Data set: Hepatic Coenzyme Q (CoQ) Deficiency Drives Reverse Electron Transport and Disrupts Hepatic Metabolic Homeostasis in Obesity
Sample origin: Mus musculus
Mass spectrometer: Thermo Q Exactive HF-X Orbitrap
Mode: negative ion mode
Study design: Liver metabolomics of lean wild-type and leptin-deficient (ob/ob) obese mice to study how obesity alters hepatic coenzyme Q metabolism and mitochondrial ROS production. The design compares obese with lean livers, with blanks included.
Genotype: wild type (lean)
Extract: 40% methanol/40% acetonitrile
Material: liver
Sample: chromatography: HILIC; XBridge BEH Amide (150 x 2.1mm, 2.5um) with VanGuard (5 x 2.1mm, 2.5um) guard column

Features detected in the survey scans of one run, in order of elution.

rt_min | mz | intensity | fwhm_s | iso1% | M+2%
4.30 | 228.932 | 1.2e5 | 8 | - | -
4.30 | 203.835 | 9.4e4 | 14 | - | -
4.30 | 100.986 | 9.2e4 | 8 | - | -
4.30 | 90.971 | 8.1e4 | 8 | - | -
4.30 | 150.017 | 4.5e4 | 6 | - | -
4.30 | 232.925 | 4.2e4 | 51 | - | -
4.30 | 142.996 | 4.1e4 | 44 | - | -
4.30 | 116.900 | 3.5e4 | 26 | - | -
4.30 | 182.989 | 3.4e4 | 11 | - | -
4.30 | 198.954 | 3.0e4 | 10 | - | -
4.30 | 144.976 | 2.9e4 | 15 | - | -
4.30 | 173.082 | 2.6e4 | 12 | - | -
4.30 | 204.913 | 2.0e4 | 8 | - | -
4.33 | 165.034 | 1.4e5 | 7 | - | -
4.33 | 114.902 | 8.3e4 | 17 | - | -
4.33 | 116.035 | 8.2e4 | 7 | - | -
4.33 | 206.031 | 4.1e4 | 10 | - | -
4.33 | 98.025 | 4.1e4 | 7 | - | -
4.33 | 74.025 | 3.3e4 | 7 | - | -
4.33 | 174.955 | 3.0e4 | 12 | - | -
4.33 | 207.830 | 2.5e4 | 12 | - | -
4.33 | 168.028 | 2.5e4 | 8 | - | -
4.33 | 116.899 | 2.3e4 | 26 | - | -
4.33 | 134.973 | 2.2e4 | 18 | - | -
4.35 | 196.994 | 8.4e4 | 49 | - | -
4.35 | 205.833 | 7.5e4 | 14 | - | -
4.35 | 149.046 | 3.4e4 | 8 | - | -
4.37 | 139.051 | 1.9e5 | 6 | - | -
4.37 | 103.957 | 1.8e5 | 12 | - | -
4.37 | 155.046 | 1.6e5 | 6 | - | -
4.37 | 76.970 | 1.6e5 | 17 | - | -
4.37 | 204.088 | 9.2e4 | 6 | - | -
4.37 | 376.968 | 9.0e4 | 6 | - | -
4.37 | 246.003 | 8.8e4 | 6 | 16 | -
4.37 | 269.964 | 7.9e4 | 5 | - | -
4.37 | 340.020 | 7.4e4 | 5 | - | -
4.37 | 311.975 | 5.5e4 | 5 | - | -
4.37 | 375.950 | 4.9e4 | 7 | - | -
4.37 | 207.990 | 4.0e4 | 31 | - | -
4.37 | 173.057 | 4.0e4 | 8 | - | -
